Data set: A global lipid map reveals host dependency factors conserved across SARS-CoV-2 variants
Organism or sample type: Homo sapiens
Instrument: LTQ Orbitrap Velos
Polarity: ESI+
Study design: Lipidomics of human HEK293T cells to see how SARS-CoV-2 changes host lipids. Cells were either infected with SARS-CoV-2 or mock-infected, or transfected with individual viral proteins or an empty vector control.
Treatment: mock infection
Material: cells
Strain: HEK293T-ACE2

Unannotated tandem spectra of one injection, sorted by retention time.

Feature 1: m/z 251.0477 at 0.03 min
# S >40%
233.2592
# M 10-40%
117.1371 121.1194 173.9266 175.2053 195.2118 205.2219 209.1698 215.2307 223.2520 234.1891
# W <10%
124.1541 155.0429 157.1998 194.1674 207.1148 210.1064 218.9979 228.0317

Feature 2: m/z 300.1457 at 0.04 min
# S >40%
282.0921 283.1568
# M 10-40%
212.0948 254.2417 258.2787
# W <10%
111.0488 113.0969 137.1566 159.0357 162.9848 163.9537 172.1168 183.0499 240.0565 240.9752 242.0629 243.2679 256.1661 264.2717

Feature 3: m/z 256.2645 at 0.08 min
# S >40%
196.0104 238.1634
# M 10-40%
130.0250 157.0227 203.2545 211.1781 239.1664
# W <10%
56.9870 88.1253 118.1089 150.0812 162.1333 184.1227 194.0163 212.1329 220.2002 221.2554

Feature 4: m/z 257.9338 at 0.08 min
# S >40%
198.1627 240.0930 241.1161
# M 10-40%
163.9503 196.1576 200.1654 217.0236 223.2279 225.2644 239.1065
# W <10%
71.0838 167.0697 198.9543 201.9974 222.2537

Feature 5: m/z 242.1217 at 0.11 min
# S >40%
242.1216
# W <10%
98.9286 120.8382 127.0330 148.0854 172.9845 228.9017

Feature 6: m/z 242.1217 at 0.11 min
# S >40%
200.9425 224.2045
# M 10-40%
149.1011 168.2171 171.1929 182.1113 183.1270 186.2317 196.2289 197.9171 199.7630
# W <10%
80.9845 123.1591 147.1343 201.8429 207.0938

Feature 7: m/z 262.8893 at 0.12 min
# S >40%
262.8891
# M 10-40%
164.9310
# W <10%
104.9926 106.0378 109.1017 140.9654 198.9413 214.2377 219.0839 230.2134 232.2867

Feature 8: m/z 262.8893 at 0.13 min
# S >40%
132.1121 202.8706 205.0104 245.1644
# M 10-40%
106.9819 151.1543 163.0269 164.9931 175.1760 176.2211 204.0492 217.1109 221.1769 235.1599
# W <10%
139.0423 147.0806 168.9216 179.1143 227.2403 244.1403

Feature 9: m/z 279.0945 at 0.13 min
# S >40%
279.0945
# W <10%
97.0852 116.9272 130.1522 166.7963 189.8158 210.0163 243.9759

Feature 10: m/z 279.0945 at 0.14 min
# S >40%
205.0332 261.2250
# M 10-40%
137.0854 141.1823 149.1082 161.1914 164.9178 181.1213 219.1172 221.2033 237.2827 243.0717 262.1703
# W <10%
81.0894 99.0043 125.0486 145.0713 155.1482 169.0963 199.2530 217.0340 220.2247

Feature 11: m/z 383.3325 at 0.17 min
# S >40%
247.2091 327.0562 365.2753
# M 10-40%
82.9843 145.0798 149.0620 175.1322 191.1788 215.0147 248.3091 253.1827 267.9492 291.1786 325.1115 366.2679
# W <10%
158.9984 207.0167 243.2309 259.2598 322.9956 328.0954 367.3571

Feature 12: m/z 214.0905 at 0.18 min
# S >40%
214.0902
# W <10%
136.8293 143.9354 160.9171 171.9527 189.0334

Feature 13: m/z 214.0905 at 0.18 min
# S >40%
196.1500 197.2099
# M 10-40%
155.1079 158.1389 172.2020 182.1793 185.2316
# W <10%
131.0984 132.0357 137.0240 142.1408 168.1290

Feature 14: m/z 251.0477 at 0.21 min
# S >40%
233.2138
# M 10-40%
113.1405 175.1694 193.0274 205.1721 232.1447
# W <10%
89.0412 121.0712 123.0824 155.0824 159.1853 167.1305 209.1836

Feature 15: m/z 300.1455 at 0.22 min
# S >40%
282.3178 283.2480
# M 10-40%
159.0772 200.1771 226.1596 240.2249 242.1285 258.9653 265.2335
# W <10%
82.9248 164.1338 167.0828 168.0694 212.2622 227.1148 237.2559 240.9424 258.2369 264.0901 284.0630

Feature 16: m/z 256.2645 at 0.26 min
# S >40%
238.2807 239.2424
# M 10-40%
162.0702 196.9750 213.0212 213.9723 214.8657 220.1832
# W <10%
82.9919 143.0116 161.0808 166.2070 185.1154 193.0814 198.1297 211.1673

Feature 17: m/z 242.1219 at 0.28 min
# S >40%
242.1216
# W <10%
137.8510 175.8906 205.9019 238.0484

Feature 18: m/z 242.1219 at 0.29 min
# S >40%
182.1927 224.1819 225.2173
# M 10-40%
197.9981 213.9862 225.9026
# W <10%
97.0970 123.1460 159.9698 163.1541 164.1628 169.1574 173.2104 179.1107 183.1711

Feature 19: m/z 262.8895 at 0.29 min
# S >40%
262.8893
# M 10-40%
164.9301
# W <10%
163.9940

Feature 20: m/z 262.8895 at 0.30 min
# S >40%
245.1698
# M 10-40%
132.1183 153.0787 179.2257 203.2555
# W <10%
131.0752 145.1656 164.9007 166.0229 168.9708 191.0210 191.9962 217.1596 227.2827 235.2425

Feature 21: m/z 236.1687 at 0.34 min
# S >40%
104.0217
# M 10-40%
159.1163 171.1028 218.0312
# W <10%
118.0991 194.0312 194.9946

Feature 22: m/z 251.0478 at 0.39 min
# S >40%
233.2339
# M 10-40%
59.0892 138.9867 153.1141 175.0703 190.8496 205.2325 209.0956 215.1675
# W <10%
110.0010 143.0981 187.2019 193.2262 223.0829 234.0939

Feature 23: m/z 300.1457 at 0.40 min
# S >40%
282.1410 283.2661
# M 10-40%
240.2018 254.1404 256.1256
# W <10%
123.1231 148.1025 151.1723 164.9263 210.2574 241.0230 242.0900 257.2344

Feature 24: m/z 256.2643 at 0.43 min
# S >40%
194.0503 196.0615 197.0590 238.2035
# M 10-40%
95.1253 114.0003 123.1462 158.1281 181.9551 184.1884 200.1104 211.1926 239.2816
# W <10%
125.1587 140.0212 157.2066 186.1842 203.2148 212.7809

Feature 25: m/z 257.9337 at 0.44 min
# S >40%
257.9348
# M 10-40%
130.9431 185.1779 189.1512 197.7801

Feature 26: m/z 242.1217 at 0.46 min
# S >40%
242.1213
# W <10%
99.0247 106.0647 158.9955

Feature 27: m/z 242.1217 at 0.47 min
# S >40%
199.9993 224.2003 225.1371
# M 10-40%
106.1048 138.1647 182.2293 197.0390 197.9717 206.1350
# W <10%
136.1500 159.1262 161.8130 167.0667 184.0073 228.2195

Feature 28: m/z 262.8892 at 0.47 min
# S >40%
262.8889
# W <10%
96.0922 97.9663 104.9926 126.0071 139.1461 171.9583 211.0985

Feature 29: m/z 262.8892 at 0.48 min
# S >40%
245.2216
# M 10-40%
155.9479 164.9379 195.1060 202.8425 204.0896 221.1253 231.1211
# W <10%
105.1042 107.0840 125.0182 200.0016 207.0855 222.0084

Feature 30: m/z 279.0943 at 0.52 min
# S >40%
279.0948
# W <10%
118.9670 124.9595 184.9730 257.2037

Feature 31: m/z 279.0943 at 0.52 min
# S >40%
149.0677 205.1244 261.1184
# M 10-40%
164.9319 215.2690 219.0419 221.1171 242.8792
# W <10%
135.1411 167.1944 180.9314 197.2291 223.2500 225.2781 244.1953 251.2927

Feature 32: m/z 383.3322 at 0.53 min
# S >40%
247.1605 327.1364 365.2871
# M 10-40%
111.1018 161.1732 163.1924 175.0989 211.1765 366.2638
# W <10%
104.0562 135.1196 137.1104 149.0538 156.0628 215.2314 253.0786 271.2368 273.2375 285.0207 288.9275 322.9058 348.3254

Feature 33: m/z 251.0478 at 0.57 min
# S >40%
215.1746 233.2618
# M 10-40%
71.0191 121.0901 124.9313 134.8580 155.0504 175.1055 205.1993 209.2506 223.1962
# W <10%
83.0694 101.1193 111.0865 117.0892 137.1737 173.1015 194.2094 209.9569 236.1985

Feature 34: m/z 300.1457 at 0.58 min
# S >40%
282.2084 283.2050
# M 10-40%
123.1274 145.0803 158.9411 172.0416 223.2382 225.1856 246.2175 247.2391 265.2762 281.2029
# W <10%
128.1183 148.9951 199.1377 203.1774 206.1674 216.1265 241.0440 241.9584 245.0305 272.1779

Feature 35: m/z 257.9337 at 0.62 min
# S >40%
164.0288 218.1934 257.9342
# M 10-40%
168.1592

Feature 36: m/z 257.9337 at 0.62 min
# S >40%
240.2478
# M 10-40%
97.0709 102.1172 128.0779 164.1258 173.0314 198.1934 226.1999 241.1628
# W <10%
83.1049 114.1097 134.0909 169.1728

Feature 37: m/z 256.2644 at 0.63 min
# S >40%
196.0002 238.2139 239.0671
# M 10-40%
102.1238 125.1566 161.1513 162.1988 193.9109 197.1108 211.1084 224.1929
# W <10%
83.0818 88.0089 116.0919 128.1123 210.2499 213.0542 214.1024 215.0167

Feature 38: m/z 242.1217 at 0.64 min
# S >40%
242.1217
# W <10%
94.8792 133.9924 136.9524 148.0291 179.1102 201.1113 224.2832

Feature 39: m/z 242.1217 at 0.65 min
# S >40%
181.9142 224.2304 225.1795
# M 10-40%
172.8691 183.9650 199.8879 207.1291
# W <10%
156.9811 172.0295 181.0367 200.8411

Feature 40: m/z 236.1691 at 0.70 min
# S >40%
104.0784
# M 10-40%
171.1982 218.0865
# W <10%
159.1248 201.0669 208.1464

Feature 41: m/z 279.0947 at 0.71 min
# S >40%
279.0948
# W <10%
103.9308 109.9066 164.9297 180.1792 192.0322 196.7982 260.0107

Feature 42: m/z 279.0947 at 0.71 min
# S >40%
205.1192 261.2488
# M 10-40%
131.1756 135.0734 149.0547 165.0938 167.1572 180.8516 187.2067 219.0451 221.1779 243.1950
# W <10%
71.0449 147.0515 153.1094 162.9930 184.9131 201.1801 241.0045 243.9249 250.9575 262.2402

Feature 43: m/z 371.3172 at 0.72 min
# S >40%
241.1212 259.0573
# M 10-40%
110.9963 128.9421 146.9947 158.9826 265.2151 309.0886 312.0057 353.3279
# W <10%
255.1772 258.0556 273.2159 311.1051 312.8790 315.0697 354.2813

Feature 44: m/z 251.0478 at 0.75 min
# S >40%
233.2748
# M 10-40%
110.9883 131.0916 139.0731 167.1826 168.9920 175.1708 193.0108 209.0831 210.0102 236.2124
# W <10%
97.1050 137.0125 144.9480 147.0169 159.1433 194.1779 208.2588 215.2322

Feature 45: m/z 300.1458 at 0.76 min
# S >40%
282.3234 283.1481
# M 10-40%
134.0259 141.1531 163.9659 192.0449 193.1613 241.1331 264.2911 268.0749
# W <10%
76.0618 88.0377 110.0412 128.8384 212.1767 222.1938 223.2565 224.2746 237.9833 239.9939 254.3104 272.2212

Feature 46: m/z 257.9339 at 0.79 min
# S >40%
257.9337
# M 10-40%
121.9722 138.1214 163.9247 175.0775

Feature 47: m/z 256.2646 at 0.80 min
# S >40%
238.2096 239.1952
# M 10-40%
161.9874 196.0448 214.1372 215.2417 220.0582 226.1762 240.1170
# W <10%
63.0437 88.0704 112.1525 157.1992 172.0052 194.2086 197.1619 215.9850 227.8777

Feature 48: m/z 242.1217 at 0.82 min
# S >40%
242.1215
# W <10%
121.0059 189.8475 227.8129

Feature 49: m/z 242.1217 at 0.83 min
# S >40%
224.2480 225.1634
# M 10-40%
57.0860 182.0368 200.9699 206.2631
# W <10%
154.1103 180.9454 184.1342 238.9749

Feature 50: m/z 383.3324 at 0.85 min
# S >40%
163.0795 247.2242 365.1729
# M 10-40%
161.0663 177.1870 197.0657 211.1012 223.9951 243.2047 245.1227 249.0902 257.2359 261.2060 287.3160 289.0164 323.1059 324.9118 327.0800 366.2778
# W <10%
145.1317 165.0507 209.0422

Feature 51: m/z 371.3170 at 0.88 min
# S >40%
129.0334 259.0956
# M 10-40%
147.0194 158.9543 241.1967
# W <10%
111.0653 137.0367 283.1991 309.2586 311.0500 313.3337 353.2049 354.1772

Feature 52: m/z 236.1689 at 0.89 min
# S >40%
104.1297 218.1347
# M 10-40%
118.1489 159.0322
# W <10%
171.0693 194.0001 194.9760 208.1408 219.1499

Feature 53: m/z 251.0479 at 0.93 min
# S >40%
233.1488
# M 10-40%
123.1146 135.1256 149.0126 167.0195 175.1483 193.0051 205.2279 223.2845
# W <10%
59.0634 80.9550 97.1283 113.0137 125.0144 139.0546 153.0477 162.9445 187.0631 195.1888 205.9908 208.9728 209.8639

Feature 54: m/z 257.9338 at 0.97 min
# S >40%
257.9330
# M 10-40%
116.0647 174.0454

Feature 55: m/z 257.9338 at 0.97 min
# S >40%
240.2071 241.2075
# M 10-40%
58.0423 113.0764 123.0773 169.1990 178.1745 199.9553 216.9921 222.2336
# W <10%
113.9495 184.0718 188.2226 220.1465 230.2772 239.2435

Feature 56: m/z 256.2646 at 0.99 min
# S >40%
196.1058 197.0338 220.1077 238.1927 239.2491
# M 10-40%
110.9061 114.0454 116.0642 162.1447 178.2018 194.0749 214.1676 214.8722 221.2533
# W <10%
95.0293 123.1205 163.0996

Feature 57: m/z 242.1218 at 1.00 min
# S >40%
242.1217
# W <10%
97.1115 105.8654 189.8495

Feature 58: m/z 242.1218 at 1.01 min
# S >40%
224.1852 225.2006
# M 10-40%
80.0871 172.1726 182.0906 200.1584 214.2001
# W <10%
81.0113 116.0988 138.1263 140.1119 156.9779 168.7951 179.1849 206.1947 210.2490

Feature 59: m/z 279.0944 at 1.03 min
# S >40%
279.0947
# W <10%
90.9398 103.8538 113.0977 113.8733 141.8408 152.8997 164.9296

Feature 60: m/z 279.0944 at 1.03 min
# S >40%
205.0753 261.1824
# M 10-40%
164.9632 167.0255 179.0926 203.0841 219.0556 221.1492 233.2146 237.0703 243.0879 262.2354
# W <10%
83.0497 126.8490 149.0151 151.1143 209.1922 221.9949 235.2826 236.0117
